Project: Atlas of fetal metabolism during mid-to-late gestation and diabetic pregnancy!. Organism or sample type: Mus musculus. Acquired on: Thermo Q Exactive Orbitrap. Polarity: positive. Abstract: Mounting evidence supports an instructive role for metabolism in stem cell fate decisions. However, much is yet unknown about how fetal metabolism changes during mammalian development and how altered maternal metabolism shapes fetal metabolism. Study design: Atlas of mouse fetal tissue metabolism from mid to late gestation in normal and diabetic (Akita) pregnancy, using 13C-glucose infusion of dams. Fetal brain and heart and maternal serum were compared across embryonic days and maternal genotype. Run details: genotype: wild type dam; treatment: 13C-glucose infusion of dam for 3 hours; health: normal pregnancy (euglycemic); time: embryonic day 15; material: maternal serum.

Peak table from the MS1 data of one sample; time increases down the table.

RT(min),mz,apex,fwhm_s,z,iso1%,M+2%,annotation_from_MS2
6.97,132.0652,1.2e6,21,-,-,-,
6.97,229.1175,1.0e6,53,1,10,-,
6.97,120.0619,9.1e5,12,-,-,-,
6.97,120.0608,8.8e5,12,-,-,-,
6.97,331.1519,6.8e5,18,1,12,-,
6.97,120.0699,6.5e5,18,-,-,-,
6.97,120.0498,5.8e5,18,-,-,-,
6.97,120.0990,5.5e5,15,-,-,-,
6.97,194.0840,5.2e5,129,-,-,-,
7.02,157.0734,1.1e6,12,1,6,6,
7.02,219.0467,7.5e5,18,1,17,-,
7.07,318.1282,1.5e6,18,1,23,12,C12H20N3O7+
7.07,156.0980,1.1e6,12,-,-,-,
7.07,156.1273,1.1e6,12,-,-,-,
7.07,324.1483,9.9e5,18,-,-,-,
7.07,383.0850,9.3e5,18,1,14,-,
7.07,118.0862,8.4e5,217,-,-,-,
7.07,156.0690,6.0e5,15,-,-,-,
7.12,156.0762,1.1e8,18,1,7,-,C6H9N3O2 [M+H]+
7.12,110.0713,5.1e6,18,1,6,-,C5H8N3+
7.17,258.1091,5.6e6,15,1,8,1,C8H21NO6P+
7.17,203.0519,1.6e6,33,1,17,-,
7.17,156.0545,1.1e6,15,-,-,-,
7.17,209.0720,1.1e6,18,-,-,-,
7.17,106.0863,8.9e5,18,-,-,-,
7.17,156.0253,8.3e5,15,1,8,-,
7.17,156.1292,6.0e5,24,-,-,-,
7.17,245.0791,4.8e5,9,-,-,-,
7.22,132.0665,3.1e7,15,1,6,1,
7.22,133.0734,3.7e6,12,1,5,-,
7.22,284.0786,1.5e6,15,1,19,10,
7.22,290.0987,9.2e5,15,-,-,-,
7.28,90.0552,2.0e7,21,1,11,6,
7.28,93.0652,6.5e6,18,-,-,-,
7.28,309.1278,4.0e6,18,1,35,27,
7.28,132.0590,3.4e6,24,-,-,-,
7.28,315.1479,2.8e6,18,1,21,15,
7.28,132.0815,2.6e6,21,-,-,-,
7.28,132.0721,1.6e6,18,-,-,-,
7.28,312.1379,6.8e5,18,-,-,-,
7.28,114.0660,5.7e5,12,-,-,-,
7.32,132.0763,3.7e8,18,1,5,1,Creatine; C4H9N3O2 [M+H]+
7.32,230.0949,3.0e6,24,1,9,4,Ergothioneine; C9H15N3O2S [M+H]+
7.32,215.0688,2.7e6,18,1,11,7,
7.32,263.1451,1.3e6,18,1,12,-,C8H19N6O4+
7.32,218.0789,8.0e5,18,-,-,-,
7.32,465.0969,5.0e5,15,1,22,-,
7.37,126.0218,2.2e7,21,1,2,5,
7.37,251.0355,2.3e6,15,1,3,9,
7.37,132.0804,2.2e6,18,-,-,-,
7.37,147.0965,1.5e6,24,1,9,-,
7.37,147.0692,1.4e6,18,-,-,-,
7.37,151.0893,1.3e6,12,-,-,-,
7.37,147.0580,1.0e6,9,-,-,-,
7.37,132.0830,9.9e5,18,-,-,-,
7.37,84.0446,7.8e5,12,-,-,-,
7.37,108.0114,6.6e5,21,-,-,-,
7.37,147.0266,5.1e5,15,-,-,-,
7.42,190.1179,3.1e6,24,1,8,-,
7.42,143.0481,1.7e6,21,-,-,-,
7.42,132.0912,1.5e6,15,1,13,-,
7.42,147.1242,1.3e6,18,-,-,-,
7.42,132.0947,1.2e6,18,1,16,-,
7.42,147.0939,1.1e6,21,-,-,-,
7.42,147.0808,1.1e6,24,-,-,-,
7.42,129.0656,7.6e5,21,-,-,-,
7.42,132.0972,6.8e5,18,-,-,-,
7.47,130.0497,2.9e7,21,-,-,-,
7.47,131.0530,6.0e6,21,1,9,-,
7.47,132.0567,5.2e6,21,-,-,-,
7.47,147.0559,2.2e6,15,1,18,13,
7.47,147.0287,2.2e6,18,1,17,13,
7.47,148.0731,1.7e6,15,1,18,19,
7.47,132.0674,1.3e6,18,-,-,-,
7.47,147.1001,7.2e5,21,1,19,-,
7.47,147.0835,7.0e5,24,-,-,-,
7.47,147.0525,6.0e5,21,-,-,-,
7.47,147.0644,5.8e5,18,-,-,-,
7.52,147.0759,2.3e8,21,1,18,13,Glutamine; C5H10N2O3 [M+H]+
7.52,150.0859,1.0e7,21,1,1,6,C4H12N3O3+
7.52,293.1442,2.3e6,18,-,-,-,
7.52,294.1477,8.0e5,18,-,-,-,
7.52,295.1511,6.3e5,18,-,-,-,
7.52,101.0711,5.4e5,21,1,13,17,C4H9N2O+
7.57,133.0601,4.1e6,21,1,8,3,
7.57,147.1219,1.5e6,24,1,18,14,
7.57,169.0577,6.1e5,15,-,-,-,
7.57,147.0894,4.9e5,18,-,-,-,
7.62,146.0920,5.7e5,18,-,-,-,
7.67,249.1072,4.2e6,15,1,9,-,C9H17N2O6+
7.67,446.1850,2.6e6,15,1,18,4,C16H32NO13+
7.67,177.0864,7.4e5,18,-,-,-,
7.77,217.0812,7.8e6,11,1,9,-,C8H13N2O5+
7.77,227.1131,1.1e6,18,1,12,-,
7.77,134.0444,6.8e5,21,-,-,-,
7.77,511.1064,6.7e5,18,1,26,12,
7.77,219.0968,6.6e5,15,1,21,11,
7.81,190.0704,2.8e6,17,1,19,18,N-acetyl-dl-glutamic acid; C7H11NO5 [M+H]+
7.81,288.0739,2.8e6,20,1,21,10,C8H18NO8S+
7.86,372.0700,1.4e7,21,1,14,2,
7.86,496.0618,7.1e6,15,2,36,-,
7.86,331.1060,9.9e5,17,-,-,-,
7.86,73.4528,9.6e5,12,-,-,-,
7.86,665.0725,7.7e5,15,1,24,11,
7.86,661.5814,7.7e5,15,-,-,-,
7.86,353.0251,5.4e5,17,-,-,-,
7.86,618.1102,5.3e5,17,1,32,18,
7.86,991.1170,4.9e5,12,1,32,-,
7.91,331.0434,1.6e8,18,1,11,2,
7.91,661.0799,1.8e7,15,1,23,6,
7.91,349.0540,3.6e6,15,1,10,-,
7.91,335.0362,3.3e6,18,1,9,-,
7.91,106.0499,2.7e6,21,1,5,-,C3H7NO3 [M+H]+
7.91,293.2300,1.9e6,24,1,10,-,
7.91,186.5388,1.8e6,15,2,15,-,
7.91,293.1481,1.6e6,27,1,9,-,
7.91,436.0859,1.5e6,15,1,16,-,
7.91,653.0913,1.3e6,12,2,54,-,
7.91,292.9674,1.2e6,15,1,12,-,
7.91,293.1104,1.1e6,27,1,17,-,
7.91,975.1387,9.9e5,15,1,53,28,
7.91,390.0803,8.8e5,15,-,-,-,
7.91,498.0575,6.0e5,21,-,-,-,
7.91,293.1188,5.0e5,24,-,-,-,
7.91,623.1331,4.9e5,15,-,-,-,
7.96,293.0966,2.6e8,24,1,11,2,EDTA; C10H16N2O8 [M+H]+
7.96,645.1025,1.2e7,12,1,36,17,
7.96,488.0730,2.7e6,15,2,45,-,
7.96,160.0599,1.7e6,24,1,5,-,
7.96,645.6035,5.5e5,15,-,-,-,
7.96,331.1154,5.3e5,21,-,-,-,
7.96,73.2735,5.0e5,24,-,-,-,
8.01,293.0830,2.1e6,21,-,-,-,
8.01,293.1561,1.2e6,22,1,11,-,
8.01,315.0051,8.0e5,19,1,26,-,
8.01,499.0574,7.3e5,16,1,16,-,
8.01,959.1617,7.3e5,12,1,66,48,
8.01,315.0511,7.0e5,16,-,-,-,
8.01,148.0599,6.8e5,21,-,-,-,
8.01,315.2146,5.9e5,19,1,23,-,
8.01,420.1083,5.0e5,12,1,22,-,
8.06,315.0660,1.1e8,16,1,24,13,
8.06,629.1251,6.1e6,16,1,51,34,
8.06,184.0728,1.3e6,22,1,4,-,C5H15NO4P+
8.06,175.1072,5.6e5,19,1,15,8,
8.12,293.2256,5.8e5,10,-,-,-,
8.12,168.0433,4.9e5,19,-,-,-,
8.17,176.1025,3.1e7,19,1,22,6,Citrulline; C6H13N3O3 [M+H]+
8.17,159.0760,4.6e6,19,1,19,6,
8.17,162.0756,1.5e6,16,1,8,38,
8.17,179.1125,5.2e5,19,-,-,-,
8.22,118.0611,9.6e5,16,-,-,-,
8.22,176.0550,6.4e5,22,1,6,-,
8.28,317.0548,7.5e5,19,1,11,-,
8.33,355.0100,1.3e6,16,-,-,-,
8.33,354.0105,7.7e5,16,-,-,-,
8.33,357.0067,6.5e5,16,1,25,70,
8.43,235.0916,3.5e7,19,1,9,1,
8.43,276.1181,2.6e6,16,1,28,19,C10H18N3O6+
8.43,192.0320,2.5e6,19,1,15,6,
8.43,350.0138,1.3e6,16,-,-,-,
8.43,195.0421,7.5e5,19,-,-,-,
8.49,349.0162,1.2e6,16,-,-,-,
8.54,241.0303,3.4e6,13,1,6,9,Cystine; C6H12N2O4S2 [M+H]+
8.59,315.0781,9.2e6,48,1,11,2,
8.59,176.0662,9.0e5,16,1,12,3,
8.59,126.1025,5.5e5,19,1,7,-,
8.65,372.1890,2.2e6,25,-,-,-,
8.70,309.1647,9.4e5,16,1,22,10,C12H25N2O7+
8.70,377.1444,7.8e5,19,-,-,-,
8.70,315.1846,6.3e5,16,-,-,-,
8.92,223.0740,6.3e5,16,-,-,-,
8.97,416.8589,4.9e5,16,-,-,-,
9.02,293.1099,1.0e6,13,1,12,-,
9.02,293.1136,6.3e5,26,1,13,-,
9.08,293.0412,5.4e5,32,-,-,-,
9.13,192.0497,2.4e6,16,1,6,-,
9.19,74.0969,5.2e5,19,-,-,-,
9.40,104.1071,2.2e6,9,-,-,-,
9.40,337.1705,2.0e6,16,1,24,10,
9.40,343.1906,1.4e6,16,1,9,-,
9.40,309.1645,1.3e6,16,1,23,11,C12H25N2O7+
9.40,315.1844,9.1e5,16,1,5,-,
9.40,413.0427,5.2e5,48,1,21,10,
9.56,104.1071,7.9e6,16,1,5,-,
9.61,315.0667,3.8e6,38,1,18,12,
9.61,427.0937,8.2e5,16,1,16,-,
9.66,175.1437,1.9e6,16,1,8,-,C8H19N2O2+
9.71,292.9692,1.2e6,15,-,-,-,
9.71,293.0604,5.3e5,18,-,-,-,
9.76,293.1136,6.8e6,15,-,-,-,
9.76,331.0437,3.0e6,22,1,10,-,
9.76,293.1183,2.9e6,25,-,-,-,
9.76,293.1295,1.5e6,18,-,-,-,
9.76,73.2736,1.3e6,12,-,-,-,
9.76,293.1233,1.2e6,22,-,-,-,
9.76,623.1331,8.2e5,15,1,21,-,
9.81,293.0966,7.6e8,18,1,11,2,EDTA; C10H16N2O8 [M+H]+
9.81,160.0599,4.5e6,18,1,7,-,C6H10NO4+
9.81,585.1865,2.1e6,15,1,21,8,C20H33N4O16+
